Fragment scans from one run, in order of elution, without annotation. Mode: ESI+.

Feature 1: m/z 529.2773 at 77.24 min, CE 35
- MAJOR (20-100%): 365.2520
- MINOR (0-20%): 366.1606

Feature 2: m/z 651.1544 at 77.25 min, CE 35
- MAJOR (20-100%): 519.1985, 271.1867
- MINOR (0-20%): 565.1690, 475.1272, 433.1708

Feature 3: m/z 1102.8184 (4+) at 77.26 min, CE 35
- MAJOR (20-100%): 1851.8680, 1734.4078, 1562.4589, 1425.5254, 1376.9471, 1376.2765, 1327.4874, 1301.0472, 1234.9216, 1219.1299, 1084.3900, 1069.6414, 1065.0399, 1060.3088, 1021.0840, 992.0809, 940.4349, 884.4635

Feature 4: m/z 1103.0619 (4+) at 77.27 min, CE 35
- MAJOR (20-100%): 1629.1864, 1376.5885, 1370.8052, 1327.8561, 1267.5865, 1177.8186, 1069.4302, 1064.9915
- MINOR (0-20%): 1982.0353, 1851.9094, 1735.3684, 1734.7410, 1425.3416, 1413.7828, 1306.2836, 1219.3218, 1205.8606, 1200.1079

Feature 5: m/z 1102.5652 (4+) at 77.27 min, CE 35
- MAJOR (20-100%): 1933.8744, 1851.5881, 1734.6923, 1677.7413, 1663.6769, 1628.7787, 1433.7177, 1376.4967, 1370.5718, 1327.1311, 1266.6667, 1219.3818, 1109.9839, 1051.1201, 967.4790, 940.0427, 834.3879, 594.6160

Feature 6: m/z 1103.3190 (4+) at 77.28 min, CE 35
- MAJOR (20-100%): 1990.9988, 1735.3235, 1628.7555, 1593.7352, 1425.7113, 1413.7347, 1376.9070, 1375.7933, 1357.3215, 1306.4526, 1268.1514, 1229.3698, 1177.9176, 1069.2913, 1064.8987, 1033.9414, 1032.8386, 1028.4077

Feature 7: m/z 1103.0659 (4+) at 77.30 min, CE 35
- MAJOR (20-100%): 1808.8917, 1593.3734, 1413.7412, 1376.5406, 1327.4801, 1312.3676, 1306.1433, 1300.6733, 1268.0823, 1177.5232, 1069.5647, 1065.6394, 1064.8867, 1028.2314
- MINOR (0-20%): 1357.7327, 1234.5935, 1150.8992, 1032.6450

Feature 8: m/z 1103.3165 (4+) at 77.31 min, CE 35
- MAJOR (20-100%): 1991.1150, 1808.9480, 1735.0551, 1678.6517, 1425.8323, 1414.1578, 1376.5316, 1357.5988, 1200.3813, 1178.1508, 1151.2393, 1069.3423, 1065.0121, 1032.7894, 1028.4366
- MINOR (0-20%): 1301.0154, 1268.1638, 1066.1172

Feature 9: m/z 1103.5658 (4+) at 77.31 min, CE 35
- MAJOR (20-100%): 1991.8201, 1678.9729, 1580.7434, 1426.0259, 1414.2045, 1376.8967, 1371.2408, 1235.0358, 1219.1714, 1200.5137, 1178.6731, 1177.8705, 1069.6763, 1065.1829, 1061.0985, 1028.0575
- MINOR (0-20%): 1852.8104, 1229.2401

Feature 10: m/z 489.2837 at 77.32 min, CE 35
- MAJOR (20-100%): 472.2684, 326.3026, 325.2694
- MINOR (0-20%): 472.9890, 454.3739, 308.1890, 290.3166, 289.1260, 252.2303, 251.1732, 234.1983, 233.1401, 222.1082, 221.0568, 216.2223, 215.1847, 147.9502, 147.1004

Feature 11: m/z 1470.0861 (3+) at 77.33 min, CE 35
- MAJOR (20-100%): 1990.2795, 1851.5697, 1808.0651, 1678.2753, 1593.1146, 1425.1135, 1413.5330, 1376.1920
- MINOR (0-20%): 1981.5924, 1734.4904, 1669.4598, 1426.6426, 1425.9613, 1419.2147, 1334.6473, 1322.1168, 789.3541, 659.3625

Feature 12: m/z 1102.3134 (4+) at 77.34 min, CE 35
- MAJOR (20-100%): 1083.7361, 1070.9010, 1057.7593, 1037.1433, 970.9659, 922.5824, 917.2765, 759.2861, 549.4821
- MINOR (0-20%): 858.3154

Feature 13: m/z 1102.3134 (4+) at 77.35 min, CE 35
- MAJOR (20-100%): 1991.2950, 1809.4716, 1735.4078, 1594.0079, 1425.9354, 1414.3383, 1376.8297, 1370.9261, 1300.7593, 1268.5536, 1235.3585, 1229.0825, 1219.4963, 1157.3391, 1069.7427, 1066.4325, 1065.6284, 1032.7159

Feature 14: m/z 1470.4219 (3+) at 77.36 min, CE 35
- MAJOR (20-100%): 1990.6918, 1851.9071, 1808.0149, 1678.4950, 1628.6478, 1425.4113, 1413.9747, 1376.3188
- MINOR (0-20%): 1808.7765, 1735.3383, 1734.6610, 1677.8816, 1593.4120, 1580.5929, 1536.6597, 1427.0131, 1051.4877, 659.0750

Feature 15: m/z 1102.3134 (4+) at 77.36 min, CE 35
- MAJOR (20-100%): 1828.9640, 1594.6389, 1426.4886, 1414.4991, 1371.2922, 1358.1786, 1356.8773, 1269.0864, 1230.5530, 1114.5271, 1085.7863, 1070.7773, 1065.8354, 1033.1344, 941.6381, 939.2920, 938.3964, 779.3849

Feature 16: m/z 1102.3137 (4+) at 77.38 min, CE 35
- MAJOR (20-100%): 1083.7931, 1058.0540, 973.7855, 939.3049, 862.2332, 792.4362, 432.2509
- MINOR (0-20%): 1482.3273, 1013.5449, 942.9436, 550.0763

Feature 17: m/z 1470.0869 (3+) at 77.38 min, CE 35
- MAJOR (20-100%): 1990.3982, 1908.2494, 1852.0096, 1808.1824, 1734.7030, 1678.1373, 1628.5919, 1536.5775, 1425.1997, 1418.8981, 1375.9587
- MINOR (0-20%): 1421.4498, 1413.2451, 1379.4630, 1370.1782, 1327.3535, 1087.7533, 988.6815

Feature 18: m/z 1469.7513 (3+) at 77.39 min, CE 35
- MAJOR (20-100%): 1734.7050, 1637.8939, 1433.7748, 1361.1888, 1285.2439

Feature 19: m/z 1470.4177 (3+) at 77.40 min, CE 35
- MAJOR (20-100%): 1851.7584, 1808.6796, 1734.9318, 1425.3768, 1413.6481, 1376.2114
- MINOR (0-20%): 1991.0438, 1852.5973, 1808.0164, 1678.7924, 1678.0350, 1629.5114, 1628.6781, 1426.8239, 1426.0144, 1419.8739, 1377.0205, 1357.0566

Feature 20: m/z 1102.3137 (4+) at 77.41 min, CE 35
- MAJOR (20-100%): 1621.2689, 1426.3859, 1371.2002, 1349.7588, 1328.3695, 1307.4844, 1301.5366, 1268.8113, 1252.2947, 1229.8765, 1178.1290, 1087.2349, 1081.3192, 1073.2523, 1069.9858, 1065.7263, 1062.3922, 1033.4520

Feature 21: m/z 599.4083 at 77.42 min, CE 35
- MAJOR (20-100%): 581.4309, 507.3755, 427.3372, 391.2909, 221.1225
- MINOR (0-20%): 563.3981, 453.3735, 441.4929, 419.4117, 373.1968, 365.3864, 299.2679, 247.1297, 209.0877, 207.1109, 203.1486, 185.0721, 181.0838

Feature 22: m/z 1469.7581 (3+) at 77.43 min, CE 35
- MAJOR (20-100%): 1306.5522, 1237.6484, 1041.5503

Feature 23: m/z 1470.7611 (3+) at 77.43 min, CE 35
- MAJOR (20-100%): 1990.9098, 1852.3666, 1808.7654, 1735.1970, 1679.0073, 1425.7599, 1414.2656, 1376.7446
- MINOR (0-20%): 1991.5306, 1629.1605, 1581.5195, 1537.1453, 1427.1063, 1419.8794, 1415.0192, 1413.4907, 1367.2166, 1301.1447

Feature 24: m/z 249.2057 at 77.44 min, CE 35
- MAJOR (20-100%): 172.9541, 114.9343
- MINOR (0-20%): 234.1163, 231.0411, 221.1780, 203.1553, 193.0684, 190.9768, 189.0543, 174.7983, 158.8343, 116.9165

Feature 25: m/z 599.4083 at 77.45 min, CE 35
- MAJOR (20-100%): 582.3423, 508.4688, 392.4493, 222.1278, 221.1484
- MINOR (0-20%): 564.5795, 507.3929, 442.2704, 428.4755, 427.4949, 420.4166, 419.4099, 391.2750, 299.3304, 247.0674, 209.1184, 203.1576, 180.9740

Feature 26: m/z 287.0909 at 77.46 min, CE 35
- MAJOR (20-100%): 203.0448
- MINOR (0-20%): 202.1779, 201.0034

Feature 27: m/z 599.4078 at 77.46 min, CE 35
- MAJOR (20-100%): 581.3743, 507.4052, 391.3677, 221.1992
- MINOR (0-20%): 563.3947, 543.3392, 525.4452, 453.2808, 427.3601, 419.4991, 373.3752, 365.3476, 299.2507, 247.2256, 211.2254, 209.0194, 207.1873, 203.1749

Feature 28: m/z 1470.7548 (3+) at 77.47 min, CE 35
- MAJOR (20-100%): 1808.6678, 1735.1503, 1678.6426, 1425.6544, 1413.8768
- MINOR (0-20%): 1991.6427, 1990.9618, 1852.2932, 1678.0103, 1629.4358, 1628.4553, 1594.0769, 1426.3280, 1419.9261, 1414.7373, 1377.4312, 1376.4545, 1301.1040

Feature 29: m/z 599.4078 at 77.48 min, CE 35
- MAJOR (20-100%): 582.4464, 508.3892, 428.3023, 392.3314, 391.2721, 222.1793, 221.0890
- MINOR (0-20%): 564.6550, 427.3456, 420.3870, 419.3929, 300.1880, 299.1743, 248.2143, 247.1210, 207.2013, 203.0144, 181.0270

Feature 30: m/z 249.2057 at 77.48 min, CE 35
- MAJOR (20-100%): 173.0792
- MINOR (0-20%): 231.0704, 221.1801, 213.2455, 191.1096, 174.9878, 116.9784, 101.0194

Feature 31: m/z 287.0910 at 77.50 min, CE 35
- MAJOR (20-100%): 202.9435
- MINOR (0-20%): 201.0629

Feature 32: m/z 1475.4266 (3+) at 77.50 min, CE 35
- MAJOR (20-100%): 1753.8726

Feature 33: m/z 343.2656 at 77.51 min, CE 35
- MAJOR (20-100%): 325.2216
- MINOR (0-20%): 307.3082, 247.2999

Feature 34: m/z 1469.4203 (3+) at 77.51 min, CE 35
- MAJOR (20-100%): 1992.1500, 1809.3927, 1734.6552, 1629.6639, 1426.2147, 1414.8213
- MINOR (0-20%): 1991.3878, 1853.2244, 1735.7065, 1679.2466, 1538.8983, 1376.8633, 1368.0454, 1367.2104, 1151.6361, 1140.6604, 1067.2789, 722.9608

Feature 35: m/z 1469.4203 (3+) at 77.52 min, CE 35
- MAJOR (20-100%): 1452.7568, 1424.7346, 1357.6963, 1270.2444, 1242.6509, 1183.6846, 852.3381

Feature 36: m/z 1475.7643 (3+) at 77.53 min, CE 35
- MAJOR (20-100%): 1998.7620, 1621.4725, 1161.6539, 701.9815

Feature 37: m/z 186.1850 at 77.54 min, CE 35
- MAJOR (20-100%): 115.9969
- MINOR (0-20%): 168.0986, 144.0583, 88.0087, 74.0067, 70.9765

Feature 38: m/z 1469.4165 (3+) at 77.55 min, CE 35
- MAJOR (20-100%): 1991.8615, 1853.3722, 1808.7069, 1735.7296, 1679.8585, 1441.4407, 1426.4347, 1377.0432
- MINOR (0-20%): 1809.6949, 1796.8673, 1736.3627, 1629.7649, 1581.5778, 1576.3889, 1425.3904, 1414.7997, 1377.8092, 1056.7985

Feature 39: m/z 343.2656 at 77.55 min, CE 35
- MAJOR (20-100%): 325.1725
- MINOR (0-20%): 307.2808

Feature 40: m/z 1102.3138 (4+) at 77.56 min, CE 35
- MAJOR (20-100%): 1853.3381, 1737.0140, 1736.3811, 1679.9103, 1413.5103, 1378.3160, 1372.5513, 1322.6490, 1301.3271, 1151.8469, 1085.1654, 1065.8029, 985.6221, 941.8176, 939.2906, 797.2235, 690.0912, 564.6757

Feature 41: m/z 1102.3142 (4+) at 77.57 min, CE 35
- MAJOR (20-100%): 1630.3868, 1427.1772, 1146.5493, 1076.4910, 1070.3733
- MINOR (0-20%): 1902.2815, 1397.8169, 1277.1700, 1245.2982, 1236.7878, 1179.0466, 1071.4816, 1029.7512, 942.1754, 853.6290, 703.4081, 611.2796, 488.9608

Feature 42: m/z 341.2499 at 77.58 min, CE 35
- MAJOR (20-100%): 323.2280
- MINOR (0-20%): 305.3620, 299.1193, 247.2701, 135.0825, 121.0472, 109.0564

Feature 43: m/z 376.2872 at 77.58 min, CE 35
- MAJOR (20-100%): 359.0328, 358.1689, 341.3000, 287.1142, 168.9847
- MINOR (0-20%): 361.2299, 351.9734, 348.1254, 331.0981, 330.3172, 324.9639, 282.9973, 255.2961, 245.0891, 226.2125, 223.1882, 136.8998, 118.1394

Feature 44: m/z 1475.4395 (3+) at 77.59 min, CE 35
- MAJOR (20-100%): 1446.7395, 1438.1488, 1340.3911, 1212.3876
- MINOR (0-20%): 889.6837, 667.3267

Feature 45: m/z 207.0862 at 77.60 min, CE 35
- MAJOR (20-100%): 188.9869, 150.9915, 146.9767, 145.0914, 133.0289, 128.8438
- MINOR (0-20%): 192.0622, 179.0733, 177.0335, 176.0204, 164.9620, 161.0686, 149.0090, 108.9766, 98.9043, 88.9816, 83.0597, 68.9335

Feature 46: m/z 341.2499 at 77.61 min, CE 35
- MAJOR (20-100%): 323.2286
- MINOR (0-20%): 305.3209, 247.2683, 149.0682, 135.0798, 121.0092, 109.0314

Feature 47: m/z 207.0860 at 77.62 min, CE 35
- MAJOR (20-100%): 189.0158, 151.1166, 146.8680, 133.0022, 128.9464
- MINOR (0-20%): 192.0076, 191.0605, 179.0521, 177.1059, 176.0789, 165.8865, 165.0866, 161.0763, 149.0403, 145.0762, 110.8912, 88.9998, 82.8944

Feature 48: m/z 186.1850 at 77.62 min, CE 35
- MAJOR (20-100%): 116.0058
- MINOR (0-20%): 168.0102, 144.1148, 139.9468, 122.0370, 88.0553, 73.9453, 70.9662

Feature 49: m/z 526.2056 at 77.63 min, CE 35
- MAJOR (20-100%): 508.1652, 490.4941, 482.0008, 477.0164, 450.1556, 396.2770, 391.2553, 367.1744, 361.2302, 315.0311, 171.1385
- MINOR (0-20%): 507.4913, 481.3979, 479.3339, 444.8370, 379.6908, 324.9076, 281.2841

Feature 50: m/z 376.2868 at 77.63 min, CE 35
- MAJOR (20-100%): 359.1222, 358.2684, 341.2140, 327.1367, 302.2968, 287.0550, 265.9658, 255.1774, 169.0922
- MINOR (0-20%): 348.1852, 344.2318, 340.2476, 331.0555, 305.2852, 262.8096, 240.0989, 185.1529, 147.0658

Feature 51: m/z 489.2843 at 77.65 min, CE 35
- MAJOR (20-100%): 471.2492, 325.2720, 251.2196, 215.0848
- MINOR (0-20%): 453.3929, 307.1793, 289.1765, 268.9788, 233.1924, 221.1237, 187.1160, 165.0161, 147.0082, 145.0517

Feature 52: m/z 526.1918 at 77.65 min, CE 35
- MAJOR (20-100%): 509.4210, 508.4363, 507.3717, 504.1696, 496.4260, 466.2618, 465.4216, 464.3247, 442.9324, 441.0423, 438.1499, 419.3630, 382.3237, 353.2219, 349.8722
- MINOR (0-20%): 351.3706, 347.1917, 295.3497

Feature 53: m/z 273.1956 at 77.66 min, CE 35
- MAJOR (20-100%): 256.1681, 161.0106, 143.9682
- MINOR (0-20%): 255.0231, 241.1521

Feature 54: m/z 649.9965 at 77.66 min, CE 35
- MAJOR (20-100%): 632.4608, 631.4763, 614.5645, 593.2757, 589.3601, 561.4515, 519.4001, 463.8563, 418.1489, 272.1294, 271.0016, 255.2825
- MINOR (0-20%): 617.4909, 533.3643, 477.3069, 475.1630, 380.2200, 220.9923

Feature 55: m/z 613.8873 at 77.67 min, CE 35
- MAJOR (20-100%): 596.2426, 595.2092, 583.3245, 569.6440, 541.3206, 493.1259, 441.3528, 425.2917, 367.2340, 340.9161, 249.1731, 235.2361
- MINOR (0-20%): 597.7601, 568.5362, 480.1668, 477.7909, 464.5654, 295.2629

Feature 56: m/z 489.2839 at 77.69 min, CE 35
- MAJOR (20-100%): 471.2440, 325.2790, 251.1923
- MINOR (0-20%): 307.2347, 289.2502, 271.1140, 269.1699, 235.2850, 233.1512, 221.0671, 215.2200, 164.9861, 147.0440

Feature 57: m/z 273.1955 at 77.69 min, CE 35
- MAJOR (20-100%): 256.2029, 160.9596, 144.0116
- MINOR (0-20%): 254.9532

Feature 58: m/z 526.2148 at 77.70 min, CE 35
- MAJOR (20-100%): 508.1988, 507.3217, 492.5660, 477.4397, 470.4197, 467.1152, 464.3313, 463.0989, 451.3784, 413.0967, 353.3224
- MINOR (0-20%): 496.2431, 480.0581, 466.4051, 420.2391, 389.1293, 337.1277, 319.3712

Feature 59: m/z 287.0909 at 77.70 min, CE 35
- MAJOR (20-100%): 204.0582, 202.9949
- MINOR (0-20%): 202.1510, 201.0214

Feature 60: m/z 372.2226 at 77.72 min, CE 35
- MAJOR (20-100%): 354.3203, 283.2656
- MINOR (0-20%): 355.0660, 353.3046, 349.1619, 343.8060, 342.2818, 341.0993, 337.2449, 323.2936, 317.2225, 286.8719, 281.2731, 273.1168, 266.1060, 219.9532, 197.1812, 193.2049

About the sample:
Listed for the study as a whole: Petroselinum crispum, blank sample
Mass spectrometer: LTQ-FT (Thermo Fisher Scientific)
This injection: tissue: shoot; treatment: greenhouse grown; cultivar: Paramount; organism: Petroselinum crispum
Title: LC-MS analysis of parsley
